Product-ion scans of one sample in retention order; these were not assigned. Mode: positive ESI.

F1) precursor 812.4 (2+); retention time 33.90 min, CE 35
(738.0, 100)|(737.0, 72)|(681.1, 51)|(789.3, 23)|(680.2, 18)|(1167.6, 18)|(723.9, 15)|(794.6, 12)|(1166.6, 12)|(666.7, 12)|(1165.5, 11)|(729.1, 8)|(667.4, 8)|(789.9, 8)

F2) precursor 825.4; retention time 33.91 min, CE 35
(811.9, 100)|(751.5, 93)|(554.6, 79)|(695.0, 45)|(808.8, 40)|(610.3, 33)|(802.0, 30)|(575.5, 26)|(287.0, 25)|(781.3, 24)|(712.8, 22)|(376.1, 17)|(731.4, 16)|(812.5, 16)

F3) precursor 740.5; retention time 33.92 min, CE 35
(599.5, 100)

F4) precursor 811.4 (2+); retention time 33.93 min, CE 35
(736.7, 100)|(680.5, 59)|(737.4, 40)|(788.3, 20)|(1165.4, 19)|(722.8, 16)|(679.7, 15)|(666.2, 15)|(793.6, 13)|(1164.5, 11)|(1222.6, 9)|(789.1, 9)|(1066.4, 7)|(728.0, 7)

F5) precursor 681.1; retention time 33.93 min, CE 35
(329.1, 100)|(314.1, 16)|(353.1, 4)|(359.2, 4)|(260.2, 3)|(313.3, 2)

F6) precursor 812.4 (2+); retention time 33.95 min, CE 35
(737.9, 100)|(737.0, 53)|(681.4, 43)|(680.6, 37)|(789.4, 29)|(667.4, 13)|(1166.6, 11)|(1165.6, 11)|(723.1, 10)|(724.0, 10)|(1167.6, 10)|(666.6, 10)|(794.3, 7)|(1223.5, 7)

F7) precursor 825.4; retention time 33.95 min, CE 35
(793.8, 100)|(718.8, 58)|(684.6, 54)|(734.0, 40)|(811.9, 33)|(802.7, 32)|(677.2, 18)|(807.0, 17)|(607.2, 15)|(501.4, 13)|(693.4, 12)|(610.4, 10)|(681.2, 9)|(766.0, 7)

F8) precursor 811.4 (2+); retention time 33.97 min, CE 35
(736.8, 100)|(680.5, 53)|(737.5, 32)|(788.3, 19)|(1165.5, 18)|(722.8, 15)|(666.2, 13)|(679.8, 12)|(793.7, 11)|(1164.5, 9)|(1066.5, 8)|(1222.5, 8)|(666.9, 6)|(723.5, 6)

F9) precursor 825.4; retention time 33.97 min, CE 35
(793.5, 100)|(463.4, 98)|(689.4, 75)|(641.2, 62)|(752.9, 42)|(248.3, 42)|(617.6, 41)|(683.3, 39)|(810.4, 35)|(816.5, 33)|(794.5, 31)|(649.5, 31)|(663.4, 29)|(677.6, 24)

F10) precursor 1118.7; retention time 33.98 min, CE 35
(818.6, 100)|(1101.4, 97)|(535.4, 66)|(1085.3, 57)|(599.1, 50)|(870.5, 17)

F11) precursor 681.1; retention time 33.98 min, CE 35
(329.2, 100)|(359.0, 18)|(314.0, 15)|(260.1, 4)|(353.0, 3)|(323.0, 3)

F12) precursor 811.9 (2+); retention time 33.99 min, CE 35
(737.1, 100)|(681.0, 39)|(788.9, 25)|(680.2, 19)|(737.9, 18)|(1166.6, 16)|(666.7, 15)|(1165.6, 12)|(723.4, 11)|(793.9, 8)|(1222.8, 8)|(1164.6, 7)|(1223.6, 6)|(728.5, 5)

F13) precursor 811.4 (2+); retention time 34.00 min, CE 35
(736.7, 100)|(680.2, 61)|(737.4, 36)|(788.5, 24)|(722.9, 19)|(1165.6, 18)|(681.0, 16)|(666.5, 15)|(1164.7, 13)|(793.6, 10)|(1222.5, 9)|(728.1, 8)|(1066.5, 8)|(1065.5, 6)

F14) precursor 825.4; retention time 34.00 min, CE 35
(751.7, 100)|(810.5, 70)|(811.3, 55)|(531.8, 36)|(413.1, 35)|(607.4, 33)|(762.2, 32)|(645.1, 31)|(527.6, 28)|(807.6, 22)|(301.8, 20)|(786.2, 19)|(551.0, 16)|(365.2, 15)

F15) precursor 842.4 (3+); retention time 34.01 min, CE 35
(946.7, 100)|(718.2, 86)|(453.3, 64)|(814.2, 58)|(822.2, 49)|(509.1, 46)|(412.1, 44)|(690.1, 42)|(796.8, 41)|(789.1, 33)|(802.8, 33)|(1182.7, 31)|(471.2, 29)|(731.2, 28)

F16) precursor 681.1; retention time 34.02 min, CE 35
(329.1, 100)|(359.1, 22)|(314.1, 18)|(353.1, 3)|(260.1, 3)|(344.0, 3)|(269.1, 2)|(313.1, 2)|(323.2, 2)

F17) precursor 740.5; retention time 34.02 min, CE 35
(599.4, 100)

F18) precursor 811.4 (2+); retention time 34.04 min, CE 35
(736.9, 100)|(680.2, 41)|(1165.6, 11)|(680.8, 11)|(722.8, 11)|(666.3, 10)|(788.4, 10)|(1164.8, 9)|(793.6, 8)|(1222.6, 8)|(1066.5, 7)|(789.0, 5)|(667.1, 5)|(1166.6, 4)

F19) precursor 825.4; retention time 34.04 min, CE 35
(807.0, 100)|(788.9, 53)|(758.7, 35)|(609.4, 33)|(750.6, 31)|(663.0, 28)|(801.7, 25)|(737.1, 24)|(240.3, 17)|(578.4, 15)|(538.3, 15)|(735.0, 12)|(748.2, 12)|(812.0, 10)

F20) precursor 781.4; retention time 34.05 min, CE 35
(647.3, 100)|(703.1, 95)|(735.3, 84)|(515.3, 65)|(609.4, 62)|(451.3, 59)|(553.9, 55)|(680.7, 47)|(618.9, 47)|(545.5, 43)|(591.3, 41)|(737.1, 35)|(671.5, 32)|(596.7, 30)

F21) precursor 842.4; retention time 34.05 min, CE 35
(823.5, 100)|(595.7, 58)|(833.7, 55)|(818.5, 53)|(774.0, 51)|(680.4, 49)|(591.4, 49)|(708.7, 46)|(810.4, 43)|(547.5, 33)|(496.8, 30)|(613.6, 28)|(583.2, 26)|(796.3, 23)

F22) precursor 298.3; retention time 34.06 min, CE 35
(280.3, 100)

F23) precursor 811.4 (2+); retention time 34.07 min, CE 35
(736.9, 100)|(680.3, 39)|(666.3, 16)|(1165.5, 14)|(681.0, 12)|(788.3, 12)|(793.6, 8)|(722.7, 8)|(789.1, 8)|(1222.6, 8)|(1164.6, 8)|(1066.4, 6)|(1166.7, 5)|(723.4, 4)

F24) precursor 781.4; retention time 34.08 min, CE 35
(734.9, 100)|(763.1, 64)|(457.0, 64)|(595.5, 59)|(721.1, 51)|(455.3, 47)|(619.0, 44)|(698.4, 44)|(669.3, 39)|(456.3, 29)|(584.5, 27)|(400.3, 26)|(604.5, 22)|(493.4, 22)

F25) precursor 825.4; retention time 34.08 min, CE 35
(808.5, 100)|(686.6, 60)|(747.2, 55)|(743.9, 54)|(461.9, 38)|(574.9, 35)|(761.1, 34)|(807.0, 32)|(650.1, 32)|(771.7, 29)|(796.4, 29)|(423.5, 28)|(772.6, 27)|(715.4, 25)

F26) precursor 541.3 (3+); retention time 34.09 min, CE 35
(736.5, 100)|(509.6, 9)|(491.1, 8)|(680.0, 4)|(491.8, 4)|(525.6, 4)|(497.8, 3)|(582.9, 3)|(737.4, 2)

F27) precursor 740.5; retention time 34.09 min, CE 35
(599.4, 100)

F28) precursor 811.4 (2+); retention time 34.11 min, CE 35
(736.8, 100)|(680.4, 61)|(737.5, 32)|(788.5, 24)|(666.4, 18)|(1165.5, 17)|(1164.7, 14)|(723.1, 13)|(1222.6, 9)|(1066.5, 8)|(793.9, 7)|(681.4, 6)|(793.2, 5)|(1166.6, 5)

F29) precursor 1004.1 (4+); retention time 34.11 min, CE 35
(1063.8, 100)|(795.1, 51)|(735.6, 31)|(712.1, 30)|(841.6, 11)|(588.4, 8)

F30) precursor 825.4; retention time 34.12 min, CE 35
(811.6, 100)|(808.2, 72)|(525.5, 61)|(499.7, 55)|(581.0, 47)|(734.9, 45)|(550.4, 40)|(684.4, 39)|(749.2, 36)|(761.1, 35)|(709.6, 34)|(791.6, 31)|(422.3, 28)|(727.2, 26)

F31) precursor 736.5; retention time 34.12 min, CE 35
(595.3, 100)

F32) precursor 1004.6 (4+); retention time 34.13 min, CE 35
(817.0, 100)|(985.8, 87)|(1207.6, 61)|(1040.4, 52)|(1051.1, 50)|(1101.4, 48)|(1442.7, 34)|(900.9, 34)|(975.8, 30)|(886.2, 25)|(949.8, 21)|(986.5, 19)|(961.4, 18)|(1402.5, 16)

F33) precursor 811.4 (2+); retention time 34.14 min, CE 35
(736.8, 100)|(680.2, 56)|(737.4, 29)|(788.3, 22)|(681.0, 18)|(1165.5, 17)|(722.8, 15)|(666.3, 13)|(1066.5, 10)|(793.6, 9)|(728.0, 8)|(1164.5, 7)|(1222.5, 7)|(1166.5, 7)

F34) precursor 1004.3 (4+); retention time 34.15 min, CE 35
(931.4, 100)|(1048.8, 81)|(1083.0, 54)|(1255.8, 29)|(695.3, 26)|(308.5, 19)|(387.2, 8)

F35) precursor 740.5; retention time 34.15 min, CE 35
(599.5, 100)

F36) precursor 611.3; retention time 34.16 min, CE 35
(450.2, 100)|(399.2, 90)|(449.2, 76)|(398.2, 73)|(579.2, 42)|(397.2, 40)|(448.2, 22)|(196.2, 15)|(367.2, 14)|(195.1, 13)|(438.1, 13)|(366.2, 11)|(436.1, 10)|(437.1, 9)

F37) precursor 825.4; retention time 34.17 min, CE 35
(547.9, 100)|(773.7, 97)|(775.9, 91)|(559.6, 88)|(807.4, 84)|(802.3, 68)|(290.5, 66)|(503.4, 64)|(655.6, 59)|(751.5, 58)|(663.2, 56)|(694.4, 52)|(791.2, 52)|(598.9, 28)

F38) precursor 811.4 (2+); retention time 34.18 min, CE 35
(736.8, 100)|(680.2, 55)|(737.5, 30)|(1165.5, 21)|(788.5, 21)|(681.0, 15)|(722.8, 14)|(666.6, 13)|(723.5, 10)|(793.6, 8)|(1222.5, 8)|(1164.4, 8)|(1066.4, 7)|(1166.5, 6)

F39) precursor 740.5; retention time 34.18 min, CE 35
(599.4, 100)

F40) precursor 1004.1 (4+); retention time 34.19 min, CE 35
(987.7, 100)|(751.2, 85)|(1101.0, 81)|(1107.1, 80)|(1097.2, 42)|(984.8, 40)|(911.4, 38)|(948.9, 36)|(621.5, 33)|(723.4, 29)|(695.2, 25)|(1400.6, 21)|(832.1, 21)|(1205.4, 17)

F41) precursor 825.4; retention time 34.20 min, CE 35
(565.4, 100)|(794.0, 89)|(807.2, 83)|(793.3, 75)|(609.4, 55)|(779.0, 51)|(599.7, 40)|(694.7, 38)|(543.4, 37)|(809.1, 30)|(727.6, 29)|(775.2, 28)|(797.4, 14)|(575.3, 11)

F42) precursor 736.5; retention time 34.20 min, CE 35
(595.4, 100)

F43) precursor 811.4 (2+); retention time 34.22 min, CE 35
(736.9, 100)|(680.2, 46)|(666.2, 14)|(1165.5, 14)|(722.8, 12)|(788.3, 11)|(681.0, 11)|(788.9, 9)|(728.1, 7)|(1222.5, 6)|(793.8, 6)|(738.0, 5)|(1164.6, 5)|(1066.5, 5)

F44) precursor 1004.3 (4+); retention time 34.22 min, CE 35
(841.0, 100)|(936.0, 98)|(818.2, 96)|(756.4, 77)|(945.3, 57)|(1198.0, 44)|(1106.6, 37)|(1274.6, 28)|(987.6, 22)|(1961.5, 11)

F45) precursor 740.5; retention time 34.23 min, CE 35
(599.4, 100)

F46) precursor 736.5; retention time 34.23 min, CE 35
(595.3, 100)

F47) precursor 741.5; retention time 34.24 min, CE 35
(600.5, 100)|(599.5, 13)

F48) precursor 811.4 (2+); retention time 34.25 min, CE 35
(736.8, 100)|(680.5, 72)|(737.5, 29)|(788.5, 23)|(1165.5, 17)|(793.6, 15)|(722.8, 14)|(679.8, 14)|(666.3, 13)|(1164.4, 11)|(1222.5, 10)|(1066.3, 8)|(1166.6, 8)|(1221.6, 6)

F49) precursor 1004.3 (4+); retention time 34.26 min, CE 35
(957.9, 100)|(1063.9, 95)|(1170.2, 94)|(709.7, 77)|(1162.9, 69)|(1161.6, 68)|(1118.8, 62)|(308.1, 59)|(1050.7, 59)|(871.6, 53)|(1372.8, 40)|(849.1, 40)|(986.2, 39)|(1205.6, 39)

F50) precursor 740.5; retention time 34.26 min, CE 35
(599.4, 100)

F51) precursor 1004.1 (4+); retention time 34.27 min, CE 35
(984.6, 100)|(787.8, 57)|(828.3, 48)|(549.2, 41)|(1126.5, 29)|(697.0, 19)|(1893.4, 15)

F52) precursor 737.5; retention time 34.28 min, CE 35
(596.5, 100)|(595.8, 22)

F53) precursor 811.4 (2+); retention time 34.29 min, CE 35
(737.0, 100)|(680.2, 52)|(1165.5, 17)|(736.3, 16)|(666.5, 14)|(793.8, 13)|(680.8, 13)|(788.2, 13)|(722.9, 12)|(788.9, 9)|(1066.5, 8)|(1222.5, 8)|(1164.5, 7)|(728.0, 7)

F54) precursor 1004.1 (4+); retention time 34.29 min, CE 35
(1264.1, 100)|(1005.7, 69)|(885.3, 54)|(970.6, 36)|(1204.7, 36)|(987.4, 33)|(898.7, 29)|(1682.8, 26)|(915.4, 16)|(308.3, 16)

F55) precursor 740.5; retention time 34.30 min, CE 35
(599.4, 100)

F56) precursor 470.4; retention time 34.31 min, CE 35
(342.1, 100)|(302.1, 82)|(452.3, 82)|(451.5, 76)|(423.9, 74)|(429.2, 59)|(331.5, 57)|(379.8, 40)|(447.1, 38)|(298.6, 35)|(411.2, 33)|(453.1, 33)|(301.3, 30)|(377.1, 30)

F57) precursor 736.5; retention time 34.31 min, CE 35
(595.4, 100)

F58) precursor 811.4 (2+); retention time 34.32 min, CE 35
(736.9, 100)|(680.4, 52)|(666.4, 22)|(1165.5, 15)|(788.3, 14)|(722.7, 12)|(793.4, 7)|(1166.5, 6)|(1222.6, 6)|(794.2, 6)|(737.8, 6)|(1164.6, 6)|(727.9, 5)|(789.1, 5)

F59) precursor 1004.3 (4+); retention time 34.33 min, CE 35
(983.0, 100)|(720.3, 51)|(677.2, 15)|(1026.1, 13)|(842.1, 13)

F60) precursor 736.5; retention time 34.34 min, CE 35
(595.4, 100)

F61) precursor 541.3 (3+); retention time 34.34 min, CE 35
(736.5, 100)|(491.4, 11)|(509.6, 10)|(497.8, 5)|(679.8, 4)|(525.7, 4)|(680.4, 2)

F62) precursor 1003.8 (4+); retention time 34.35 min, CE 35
(887.3, 100)|(1403.4, 84)|(1355.3, 72)|(1141.4, 58)|(860.3, 39)|(975.4, 37)|(845.7, 22)

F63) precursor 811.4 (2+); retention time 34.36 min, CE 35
(736.8, 100)|(680.2, 53)|(737.5, 32)|(1165.5, 21)|(788.3, 18)|(681.0, 16)|(666.2, 14)|(722.8, 14)|(1164.5, 11)|(793.4, 10)|(789.0, 9)|(1222.5, 9)|(1066.4, 6)|(666.9, 6)

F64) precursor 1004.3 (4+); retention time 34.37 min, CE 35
(885.5, 100)|(871.9, 97)|(680.2, 72)|(770.5, 66)|(986.3, 57)|(707.1, 37)|(842.3, 17)

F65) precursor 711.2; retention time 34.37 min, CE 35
(359.1, 100)|(344.1, 12)|(353.1, 8)|(260.1, 6)

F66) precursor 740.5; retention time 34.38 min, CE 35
(599.4, 100)

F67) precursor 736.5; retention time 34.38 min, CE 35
(595.4, 100)

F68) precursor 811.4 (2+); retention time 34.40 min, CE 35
(737.0, 100)|(680.2, 63)|(736.4, 28)|(1165.5, 21)|(680.9, 19)|(723.1, 15)|(666.2, 13)|(788.3, 12)|(793.6, 11)|(1222.5, 11)|(1066.5, 9)|(789.1, 8)|(728.0, 7)|(1164.5, 6)

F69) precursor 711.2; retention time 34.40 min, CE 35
(359.0, 100)|(344.1, 12)|(353.0, 8)|(260.1, 5)|(343.4, 2)

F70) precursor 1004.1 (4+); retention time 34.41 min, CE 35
(773.3, 100)|(720.6, 48)|(888.3, 45)|(1197.4, 37)|(1054.4, 21)

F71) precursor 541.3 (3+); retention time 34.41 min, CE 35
(736.5, 100)|(491.3, 14)|(509.7, 8)|(525.7, 4)|(497.7, 3)|(679.8, 3)|(680.4, 3)|(737.4, 3)

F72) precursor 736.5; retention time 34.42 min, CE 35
(595.4, 100)

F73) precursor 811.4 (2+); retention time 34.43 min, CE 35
(737.0, 100)|(680.5, 42)|(788.5, 17)|(1165.5, 16)|(723.0, 14)|(679.9, 14)|(793.6, 11)|(1164.5, 8)|(666.1, 7)|(1222.6, 6)|(728.2, 6)|(1065.4, 6)|(1166.5, 5)|(1066.5, 4)

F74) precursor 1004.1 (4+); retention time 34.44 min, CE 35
(958.4, 100)|(1063.8, 74)|(1161.6, 71)|(1271.0, 69)|(944.6, 60)|(1065.4, 49)|(838.0, 47)|(1137.3, 44)|(1105.4, 40)|(1275.5, 34)|(934.6, 33)|(957.4, 25)|(690.3, 23)|(815.7, 23)

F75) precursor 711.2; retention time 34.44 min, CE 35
(359.1, 100)|(344.1, 10)|(353.1, 8)|(260.2, 6)

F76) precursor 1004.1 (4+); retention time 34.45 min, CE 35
(925.5, 100)|(900.2, 87)|(713.6, 44)

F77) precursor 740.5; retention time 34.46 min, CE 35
(599.4, 100)

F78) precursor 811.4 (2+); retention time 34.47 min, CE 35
(736.7, 100)|(680.5, 49)|(737.4, 35)|(1165.5, 21)|(788.5, 21)|(679.9, 15)|(722.8, 13)|(666.2, 12)|(728.1, 10)|(1164.5, 9)|(1066.4, 9)|(793.3, 8)|(1222.6, 7)|(794.1, 7)

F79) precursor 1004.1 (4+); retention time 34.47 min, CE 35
(1241.9, 100)|(944.0, 96)|(829.5, 69)|(680.1, 62)|(1303.0, 46)|(1521.4, 41)|(725.9, 30)|(1204.1, 26)|(853.3, 24)|(986.3, 21)|(1063.9, 14)|(570.5, 12)|(842.5, 9)

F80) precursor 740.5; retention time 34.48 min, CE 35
(599.4, 100)

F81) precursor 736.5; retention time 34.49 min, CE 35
(595.3, 100)

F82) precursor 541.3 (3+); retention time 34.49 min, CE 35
(736.3, 100)|(736.9, 93)|(491.4, 30)|(509.5, 17)|(525.8, 13)|(680.0, 13)|(498.3, 7)|(497.7, 6)|(525.2, 6)|(626.3, 4)|(456.1, 3)|(482.2, 3)|(483.9, 3)|(582.6, 3)

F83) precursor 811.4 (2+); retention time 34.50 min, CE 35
(736.7, 100)|(680.2, 60)|(737.4, 34)|(1165.4, 17)|(666.4, 17)|(722.9, 16)|(788.3, 15)|(681.0, 11)|(1066.4, 10)|(793.6, 9)|(1164.5, 8)|(1222.5, 8)|(788.9, 6)|(1166.5, 5)

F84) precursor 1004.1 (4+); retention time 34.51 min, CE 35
(1064.2, 100)|(1206.0, 45)|(958.1, 34)|(959.7, 25)|(986.5, 24)|(1544.7, 21)|(636.6, 18)|(987.5, 14)|(406.2, 9)|(842.4, 9)

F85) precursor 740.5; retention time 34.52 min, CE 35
(599.4, 100)

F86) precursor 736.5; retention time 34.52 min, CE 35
(595.4, 100)

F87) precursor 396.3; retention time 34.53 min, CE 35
(298.2, 100)|(280.4, 13)|(378.1, 3)|(245.1, 2)

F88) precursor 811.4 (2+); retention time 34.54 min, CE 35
(736.8, 100)|(680.2, 45)|(737.4, 33)|(680.9, 21)|(1165.5, 16)|(788.3, 15)|(666.5, 13)|(722.7, 11)|(1164.5, 11)|(1166.6, 9)|(728.0, 9)|(793.7, 8)|(1066.5, 8)|(1222.6, 8)

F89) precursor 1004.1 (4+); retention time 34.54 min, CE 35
(1136.8, 100)|(1328.7, 63)|(949.4, 63)|(1460.9, 62)|(1242.6, 43)|(944.0, 36)|(842.6, 22)|(1014.5, 21)|(933.1, 21)|(778.5, 19)|(680.2, 16)|(538.9, 15)|(629.1, 11)|(907.8, 8)

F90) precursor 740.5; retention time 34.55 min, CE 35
(599.5, 100)

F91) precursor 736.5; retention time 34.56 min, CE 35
(595.4, 100)

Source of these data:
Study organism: Spinacia oleracea
MS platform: LTQ-FT (Thermo Fisher Scientific)
Sample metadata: tissue: leaf; organism: Spinacia oleracea; cultivar: Kanaji
Study: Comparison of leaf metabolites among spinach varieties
